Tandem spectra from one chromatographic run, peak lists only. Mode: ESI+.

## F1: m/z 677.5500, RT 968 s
659.5804   1234
658.6390   353
186.0452   1159
185.0520   3296
184.0560   10000

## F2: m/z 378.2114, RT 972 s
361.1960   8817
360.2676   10000
359.3457   2231
343.2208   1368
332.2770   931
320.3249   875
318.1269   2566
290.2089   696
273.2430   664
248.1413   3959
231.2183   705
191.0970   798
190.2004   656
181.2162   761
171.1388   1143
159.0834   927
157.1542   2761
155.0716   779
153.0988   937
151.1667   784
142.1686   1210
141.1200   2783
123.0480   2611
115.1396   3929
113.0992   3837
101.1280   2315
99.0539   4960
97.0480   4114

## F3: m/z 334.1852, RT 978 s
317.1123   10000
316.2418   7093
306.3367   647
299.2328   2498
292.1353   737
276.1560   839
274.1661   2332
273.2154   687
258.2473   652
257.1610   686
246.2100   641
215.2023   2536
204.2263   828
171.1879   2590
169.1000   3303
167.1314   798
164.1311   761
157.1256   2005
141.0773   999
139.1111   663
136.9557   636
131.0167   729
124.9400   974
123.1531   1077
115.0335   2611
109.1107   1550
101.0944   3324
99.0299   1568

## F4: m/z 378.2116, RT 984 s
369.7184   1325
369.0057   2435
361.2782   6635
360.3091   10000
343.2403   2802
334.2303   1039
332.3217   972
320.3496   1938
318.1991   2081
290.3141   952
248.1279   3810
231.1578   1167
195.0978   1084
157.0734   4559
155.0773   2059
142.0716   1240
141.1338   2494
139.0747   1044
125.0853   1088
123.0758   2927
115.0580   4483
113.0857   3635
111.0988   3562
109.1275   1162
101.0085   2660
99.0897   5794
97.0990   5381
85.0363   1525

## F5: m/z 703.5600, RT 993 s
685.6620   1177
684.5743   580
186.0257   870
185.0276   2646
184.0208   10000

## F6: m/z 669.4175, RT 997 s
652.4889   5275
651.4407   8641
611.5109   10000
610.7095   3067
609.1908   5461
597.4833   1677
595.4610   1752
593.4310   2135
581.4143   2895
539.3547   6543
497.3281   1992
481.2135   2577
467.2818   2383
451.3506   1733
425.2733   3490
423.3048   1987
409.1602   2589
399.3599   1707
397.2528   2476
381.2602   2190
367.1781   3342
365.3383   2500
351.2285   2046
312.3104   1829
311.2599   7394
295.1536   2063
293.1510   1905
283.2099   7293

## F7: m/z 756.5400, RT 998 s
186.0305   435
185.0521   2303
184.0458   10000

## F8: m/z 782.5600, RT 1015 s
186.0430   384
185.0429   1888
184.0492   10000

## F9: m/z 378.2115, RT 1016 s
361.2638   8696
360.3497   10000
359.3991   1272
343.2309   1595
342.3944   2399
320.2776   1220
318.2609   1271
301.2065   1052
290.2900   1002
277.1863   970
248.1676   3476
195.1248   1142
159.1974   978
156.9936   4742
155.1430   2186
151.1085   1587
141.1151   2917
137.0977   1353
135.0645   1071
131.1578   977
124.1132   1062
123.1281   3251
115.0356   4255
113.1276   2552
111.0464   2498
101.1301   2116
99.0153   6107
97.0544   5149

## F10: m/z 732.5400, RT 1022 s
715.6232   873
714.5367   382
591.5229   928
186.0385   858
185.0290   2739
184.0272   10000

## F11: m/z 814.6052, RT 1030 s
755.4727   1477
670.4805   329
655.8013   318
633.9580   442
631.4693   10000
609.4827   1526
430.3477   315
319.8971   359
225.8509   340
184.0732   7808
165.0887   329
163.9291   314
146.9818   3486
128.9800   340

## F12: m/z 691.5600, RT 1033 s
186.0775   1097
185.0767   2595
184.0731   10000
124.9996   314

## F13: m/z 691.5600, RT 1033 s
673.6063   1207
672.6544   394
186.0342   923
185.0344   2634
184.0560   10000

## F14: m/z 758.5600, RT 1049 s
186.0539   857
185.0482   2615
184.0840   10000

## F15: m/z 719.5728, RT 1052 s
701.6177   1646
595.5298   1066
184.0257   10000

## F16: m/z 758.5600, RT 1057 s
186.0390   374
185.0484   1885
184.0577   10000

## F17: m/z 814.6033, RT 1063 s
756.7027   10000
755.6845   410
674.7246   360
673.7436   2075
672.8297   455
629.6628   7886
628.6697   1266
627.6165   1002
502.4086   461

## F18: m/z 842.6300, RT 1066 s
828.9474   365
825.7405   1078
824.7935   1827
807.5900   869
806.7244   617
805.6604   2637
804.6885   10000
798.7030   324
793.6577   356
784.7437   4771
783.6162   2998
782.6505   1274
781.9899   353
781.0505   319
728.3273   368
722.1835   528
712.5806   466
659.5004   1758
657.6711   432
629.6757   488
603.7384   333
600.3640   673
588.5575   344
582.1450   362
502.4115   1210
500.2377   309
464.3896   496

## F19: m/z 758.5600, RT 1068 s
186.0390   761
185.0324   2576
184.0472   10000

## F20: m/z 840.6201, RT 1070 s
726.8273   634
657.4899   2456
526.0604   649
489.5814   540
424.6678   517
402.0568   561
387.8762   525
352.9391   649
284.8831   517
184.0733   10000
146.9818   1809
107.8595   495

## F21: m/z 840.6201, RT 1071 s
823.7192   1199
822.6418   4858
808.6546   845
805.6466   1137
804.6085   975
797.2050   986
782.7173   3777
781.5357   10000
780.5587   1434
764.5030   416
752.4783   311
746.5757   410
710.4306   784
699.5905   441
657.5052   1148
655.6414   4758
654.6852   1024
653.7972   548
638.3666   338
630.4822   437
629.7374   438
539.3890   302
502.4723   832
500.4050   715
494.1160   518
420.2603   315
184.1124   679

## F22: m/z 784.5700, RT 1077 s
725.5524   599
724.4811   766
185.0143   1655
184.0199   10000

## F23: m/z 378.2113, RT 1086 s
361.1462   6587
360.2959   10000
359.3979   1063
343.2233   1719
336.1892   818
332.0144   822
327.1444   1118
318.1517   3122
294.9457   771
248.1633   3365
231.1190   828
195.1400   1041
171.1549   1181
157.1116   4344
155.1768   842
142.1402   1345
141.1166   3372
139.0752   1151
125.1368   1040
123.1349   2497
115.0006   3851
113.1044   2356
111.1118   1917
109.1331   931
107.0509   732
101.0994   2639
97.0622   3078
93.0925   1003

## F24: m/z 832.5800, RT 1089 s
773.6401   2198
772.6778   1070
184.0622   10000

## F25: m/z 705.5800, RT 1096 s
186.0774   1050
185.0767   2450
184.0730   10000

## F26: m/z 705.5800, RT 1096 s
687.6603   1102
686.7610   424
186.0764   868
185.0495   2756
184.0746   10000

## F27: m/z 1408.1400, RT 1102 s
888.6115   2334
887.6681   8613
886.7296   6221
718.6497   463
717.6376   364
705.5769   2024
704.6390   9761
703.7560   10000
686.6116   313

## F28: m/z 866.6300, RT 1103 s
848.7461   1223
828.6283   1414
808.6422   10000
807.6062   2046
774.4705   461

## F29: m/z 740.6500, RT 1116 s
722.7233   1338
721.7959   324
710.8411   1049
599.5502   531
186.0483   706
185.0435   2147
184.0401   10000

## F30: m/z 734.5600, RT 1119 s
186.0756   1074
185.0277   2708
184.0711   10000

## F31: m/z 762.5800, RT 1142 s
187.0809   1013
186.0777   4441
185.0770   4292
184.0733   10000
124.9998   434

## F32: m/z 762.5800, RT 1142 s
187.0425   1220
186.0264   4551
185.0373   5327
184.0610   10000

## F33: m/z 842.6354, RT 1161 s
811.4756   411
783.4987   977
681.5273   360
679.2195   423
659.5007   10000
645.9073   364
637.5202   2218
554.6210   431
513.2359   405
372.2778   349
297.7037   370
297.0414   329
229.1188   358
205.7688   350
184.0732   5605
146.9817   3628
114.8934   348

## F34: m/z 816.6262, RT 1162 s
773.5508   313
758.6750   1104
757.6484   1047
675.6712   1232
674.8845   690
631.6667   925
550.3775   1418
506.4117   368
184.0762   10000

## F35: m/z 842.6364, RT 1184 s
784.6685   10000
783.5837   7710
782.5178   989
659.6002   415
657.7007   443
550.4333   459
184.1417   2524

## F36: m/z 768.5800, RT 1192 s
709.5291   667
587.6305   458
528.4042   310
527.3616   707
526.3348   348
186.0435   477
185.0398   1971
184.0489   10000

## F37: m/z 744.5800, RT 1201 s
504.3588   317
503.3645   480
186.0027   530
185.0427   2052
184.0683   10000

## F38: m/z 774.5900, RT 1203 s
756.6697   338
390.2906   1710
385.3195   451
186.0715   450
185.0569   2289
184.0693   10000

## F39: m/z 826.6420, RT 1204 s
817.8303   1463
809.6190   1643
808.9061   2093
796.9225   1181
795.7379   1127
794.6536   2658
791.6598   768
791.0013   1414
789.9293   611
777.7864   882
768.6910   10000
767.6664   8296
766.1924   1902
764.6577   656
685.7821   1121
683.4526   728
643.6209   1548
627.6425   495
589.5144   792
525.2267   632
520.6521   1296
488.4259   472
464.5517   1935
463.4404   549
462.4930   1236
386.2199   477
371.3016   458
184.1903   2540

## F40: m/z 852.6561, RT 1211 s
843.7956   1281
835.5897   1334
834.6826   1642
832.7391   666
817.7520   914
816.6757   900
809.7138   370
807.9402   380
795.8009   364
794.7152   10000
793.6695   7905
792.7229   4133
768.6915   623
768.0256   381
754.9417   390
735.6588   2328
711.7624   1023
701.0661   493
676.5284   419
669.6360   993
619.4507   484
603.7037   455
579.6230   683
490.3856   1667
464.4112   1511
309.2670   502
283.3013   939
257.1028   498

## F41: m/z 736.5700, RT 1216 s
186.0775   1045
185.0768   2411
184.0732   10000
124.9997   347

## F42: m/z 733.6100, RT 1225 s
186.0774   1034
185.0767   2656
184.0730   10000

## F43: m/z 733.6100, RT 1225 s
715.6170   1659
186.0394   1242
185.0579   2893
184.0249   10000

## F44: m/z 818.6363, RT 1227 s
760.6458   10000
759.6485   1398
690.1467   320
184.1692   1506

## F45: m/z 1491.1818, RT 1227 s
943.7936   10000
943.1321   756
774.6941   912
760.6873   7148
745.7917   347
731.7065   5298

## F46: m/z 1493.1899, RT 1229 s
945.7919   5728
944.8419   10000
943.8384   3718
943.1377   498
776.8008   409
775.7917   856
762.7410   3982
761.7106   6914
760.6894   4175
746.7190   416
733.7310   2448
732.7484   4797
731.7113   3591

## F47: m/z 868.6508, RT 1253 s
833.9009   320
832.7477   364
810.7158   10000
809.6835   3291
808.6703   3894
685.7555   395
584.4423   1329
506.5015   1346
504.3967   557
502.3682   2874
464.4523   317

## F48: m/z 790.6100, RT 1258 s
187.0808   924
186.0776   4363
185.0769   4265
184.0732   10000
124.9998   314

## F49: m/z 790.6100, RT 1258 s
187.0611   570
186.0204   3613
185.0179   4202
184.0644   10000

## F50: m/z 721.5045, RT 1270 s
704.6654   388
703.5126   745
663.4900   1201
661.4681   368
633.4044   355
597.5374   578
596.6439   356
580.5906   312
575.4796   387
283.2882   536
185.1664   1394
184.0005   10000

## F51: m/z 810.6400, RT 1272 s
792.7332   1174
791.7485   746
751.5653   2959
750.5979   7646
749.6451   800
627.5612   400
626.5700   928
185.0567   772
184.0764   10000

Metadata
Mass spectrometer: LTQ Velos ETD
Study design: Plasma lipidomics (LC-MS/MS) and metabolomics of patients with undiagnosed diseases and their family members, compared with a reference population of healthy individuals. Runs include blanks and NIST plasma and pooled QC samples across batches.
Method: LC-MS/MS lipidomics, positive mode
Run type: pooled QC
Data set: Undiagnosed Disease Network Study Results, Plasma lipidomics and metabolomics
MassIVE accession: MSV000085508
